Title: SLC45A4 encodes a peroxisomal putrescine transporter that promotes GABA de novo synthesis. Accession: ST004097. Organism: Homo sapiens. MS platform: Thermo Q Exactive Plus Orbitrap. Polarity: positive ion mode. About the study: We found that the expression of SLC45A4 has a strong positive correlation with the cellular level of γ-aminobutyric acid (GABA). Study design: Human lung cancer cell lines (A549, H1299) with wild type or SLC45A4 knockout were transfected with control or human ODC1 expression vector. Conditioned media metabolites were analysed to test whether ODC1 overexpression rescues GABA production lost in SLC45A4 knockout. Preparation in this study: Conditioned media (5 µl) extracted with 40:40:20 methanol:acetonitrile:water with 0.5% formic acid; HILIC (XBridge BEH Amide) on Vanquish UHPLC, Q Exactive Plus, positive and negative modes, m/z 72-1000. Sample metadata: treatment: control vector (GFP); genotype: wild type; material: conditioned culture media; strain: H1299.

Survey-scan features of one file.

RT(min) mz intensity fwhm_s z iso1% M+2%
17.56 199.999 4.6e4 18 - - -
17.57 446.260 4.8e4 30 - - -
17.59 127.087 1.3e5 512 - - -
17.59 592.391 1.1e5 293 - - -
17.60 244.166 7.9e4 68 - - -
17.60 247.004 7.1e4 93 - - -
17.60 433.284 5.4e4 19 - - -
17.60 448.276 4.7e4 7 - - -
17.60 191.103 4.5e4 14 - - -
17.60 116.090 9.3e4 75 - - -
17.61 119.082 6.4e4 79 - - -
17.64 201.074 5.8e4 74 - - -
17.65 211.096 5.8e4 7 - - -
17.66 257.179 1.2e5 462 - - -
17.66 451.289 4.7e4 6 - - -
17.66 241.148 4.7e4 14 - - -
17.67 241.105 5.4e4 66 - - -
17.67 166.052 5.3e4 4 - - -
17.68 228.144 1.3e5 185 - - -
17.69 200.023 6.4e4 104 - - -
17.71 415.780 5.3e4 16 - - -
17.73 211.133 4.5e4 30 - - -
17.73 225.110 4.5e4 17 - - -
17.74 402.211 5.2e4 16 - - -
17.74 460.312 1.3e5 178 - - -
17.74 372.260 7.0e4 175 - - -
17.74 437.793 5.2e4 6 - - -
17.74 261.131 5.0e4 12 - - -
17.74 376.212 4.7e4 19 - - -
17.75 282.191 8.5e4 168 - - -
17.75 84.056 4.5e4 6 - - -
17.76 724.469 5.6e4 68 - - -
17.77 416.286 1.1e5 173 - - -
17.77 373.176 5.6e4 18 - - -
17.77 266.160 4.5e4 6 - - -
17.78 504.338 1.3e5 180 - - -
17.78 256.155 8.7e4 145 - - -
17.78 193.119 5.5e4 8 - - -
17.78 286.249 5.3e4 15 - - -
17.78 301.141 4.5e4 17 - - -
17.79 264.254 9.5e4 44 - - -
17.79 272.259 5.2e4 148 - - -
17.79 255.207 5.1e4 19 - - -
17.79 438.379 4.9e4 12 - - -
17.79 288.254 4.5e4 7 - - -
17.79 548.365 1.2e5 180 - - -
17.79 250.179 4.7e4 23 - - -
17.80 247.227 8.6e4 32 - - -
17.80 318.264 6.5e4 351 - - -
17.80 231.084 4.7e4 7 - - -
17.80 228.150 7.8e4 30 - - -
17.80 214.180 4.9e4 35 - - -
17.80 216.160 4.7e4 21 - - -
17.81 179.118 4.6e4 3 - - -
17.81 309.218 4.5e4 7 - - -
17.81 99.081 4.6e4 8 - - -
17.81 160.097 4.6e4 6 - - -
17.82 304.285 1.4e5 31 - - -
17.82 211.097 7.9e4 20 - - -
17.83 392.265 8.0e4 91 - - -
17.83 240.885 5.8e4 88 - - -
17.83 227.128 4.8e4 5 - - -
17.83 306.300 4.7e4 11 - - -
17.83 351.178 4.6e4 16 - - -
17.83 203.934 6.1e4 90 - - -
17.83 350.327 5.2e4 13 - - -
17.83 139.087 5.0e4 16 - - -
17.84 212.129 4.7e4 44 - - -
17.84 226.180 1.9e5 325 - - -
17.84 181.139 5.6e4 2 - - -
17.84 247.004 4.7e4 3 - - -
17.84 301.141 4.6e4 2 - - -
17.84 217.118 4.6e4 4 - - -
17.85 240.131 8.8e4 142 - - -
17.85 213.153 6.8e4 371 - - -
17.85 186.149 5.1e4 168 - - -
17.85 194.139 4.5e4 36 - - -
17.86 107.967 4.9e4 33 - - -
17.86 99.081 4.7e4 5 - - -
17.86 163.133 2.0e5 173 - - -
17.87 276.196 5.8e4 39 - - -
17.87 284.295 5.7e4 14 - - -
17.87 237.144 9.9e4 502 - - -
17.87 278.212 5.9e4 136 - - -
17.87 240.196 5.4e4 26 - - -
17.87 196.155 5.0e4 3 - - -
17.87 210.185 4.4e4 23 - - -
17.88 227.212 6.5e4 135 - - -
17.88 433.284 5.3e4 6 - - -
17.88 344.207 5.1e4 44 - - -
17.88 180.160 5.0e4 42 - - -
17.89 189.074 2.4e5 140 - - -
17.89 109.102 5.5e4 70 - - -
17.89 197.128 4.9e4 86 - - -
17.89 131.082 4.8e4 6 - - -
17.89 246.170 4.7e4 7 - - -
17.89 228.160 4.6e4 39 - - -
17.90 261.110 2.5e5 64 - - -
17.90 406.280 1.5e5 102 - - -
17.90 414.270 6.9e4 58 - - -
17.90 244.227 6.7e4 147 - - -
17.90 239.164 5.8e4 31 - - -
17.90 233.079 1.0e5 39 - - -
17.90 416.374 9.3e4 10 - - -
17.90 238.180 8.7e4 169 - - -
17.90 429.369 5.6e4 7 - - -
17.90 366.140 5.3e4 41 - - -
17.90 564.360 4.7e4 17 - - -
17.90 226.165 4.6e4 40 - - -
17.91 393.298 2.8e5 8 1 27 -
17.91 230.248 1.5e5 20 - - -
17.91 413.266 9.3e4 7 - - -
17.91 198.186 7.1e4 175 - - -
17.91 449.338 6.1e4 6 - - -
17.91 222.062 5.6e4 187 - - -
17.91 180.139 5.2e4 203 - - -
17.91 151.087 6.5e4 141 - - -
17.91 301.141 4.5e4 4 - - -
17.94 209.139 6.1e4 179 - - -
17.94 108.081 4.4e4 33 - - -
17.95 365.136 2.0e5 91 - - -
17.95 384.326 5.4e4 11 - - -
17.97 120.056 8.3e4 471 - - -
17.98 477.369 8.8e4 8 - - -
17.98 402.234 4.9e4 2 - - -
17.99 441.298 2.0e5 8 1 29 -
17.99 162.092 5.3e4 33 - - -
17.99 123.092 4.7e4 23 - - -
18.01 195.186 4.6e4 15 - - -
18.01 150.092 5.6e4 60 - - -
18.01 196.133 5.3e4 92 - - -
18.02 488.395 2.5e5 8 1 31 -
18.02 337.105 2.0e5 108 - - -
18.02 198.149 1.1e5 169 - - -
18.02 214.144 9.3e4 176 - - -
18.02 181.122 4.6e4 3 - - -
18.03 184.133 7.4e4 198 - - -
18.03 227.176 5.9e4 162 - - -
18.04 180.102 1.0e5 178 - - -
18.04 174.149 6.1e4 298 - - -
18.04 552.197 5.1e4 4 - - -
18.04 154.123 8.0e4 56 - - -
18.05 123.100 1.4e5 35 - - -
18.05 304.300 5.4e4 12 - - -
18.07 156.139 1.8e5 260 - - -
18.07 425.363 5.6e4 7 - - -
18.07 447.347 2.2e5 8 - - -
18.07 284.331 5.5e4 15 - - -
18.09 244.264 1.7e5 19 - - -
18.09 469.329 6.7e4 7 - - -
18.09 130.123 4.8e4 168 - - -
18.09 448.351 7.4e4 8 - - -
18.09 163.983 5.6e4 54 - - -
18.09 376.212 4.5e4 6 - - -
18.12 399.178 5.7e4 100 - - -
18.15 146.981 2.6e5 76 - - -
18.18 214.984 1.6e5 242 - - -
18.18 233.005 4.9e4 82 - - -
18.19 384.208 2.4e5 102 - - -
18.19 200.201 7.7e4 43 - - -
18.19 219.175 6.2e4 26 - - -
18.21 139.095 5.0e4 46 - - -
18.24 214.253 4.7e4 16 - - -
18.27 368.425 9.0e4 22 - - -
18.27 611.185 4.7e4 6 - - -
18.30 610.185 7.4e4 10 - - -
18.33 172.170 4.7e4 212 - - -
18.36 663.454 1.4e5 13 - - -
18.38 202.180 2.1e5 172 - - -
18.38 664.457 7.0e4 12 - - -
18.39 721.507 1.9e5 12 1 48 -
18.39 299.110 1.3e5 91 - - -
18.39 682.487 5.9e4 12 - - -
18.40 684.203 1.5e5 11 - - -
18.43 686.202 7.7e4 12 - - -
18.46 685.204 9.9e4 11 - - -
18.46 158.191 6.8e4 40 - - -
18.52 624.237 4.9e4 11 - - -
18.57 761.221 5.5e4 15 - - -
18.57 390.046 5.1e4 163 - - -
18.60 758.222 2.1e5 14 1 74 53
18.60 628.375 7.9e4 16 1 51 -
18.60 276.196 4.4e4 79 - - -
18.68 699.256 1.1e5 15 - - -
18.68 700.254 8.3e4 16 - - -
18.73 698.256 1.9e5 15 - - -
18.75 701.254 4.5e4 12 - - -
18.78 257.190 5.4e4 111 - - -
18.78 266.175 4.9e4 181 - - -
18.85 182.191 1.2e5 46 - - -
18.85 833.242 8.9e4 19 - - -
18.86 835.240 4.5e4 16 - - -
18.88 834.240 8.5e4 21 - - -
18.88 204.102 5.3e4 165 - - -
18.88 250.180 4.5e4 120 - - -
18.90 207.124 5.4e4 158 - - -
18.91 832.241 1.2e5 20 - - -
18.96 357.096 5.4e4 158 - - -
18.99 237.160 8.8e4 86 - - -
19.00 210.185 4.6e4 194 - - -
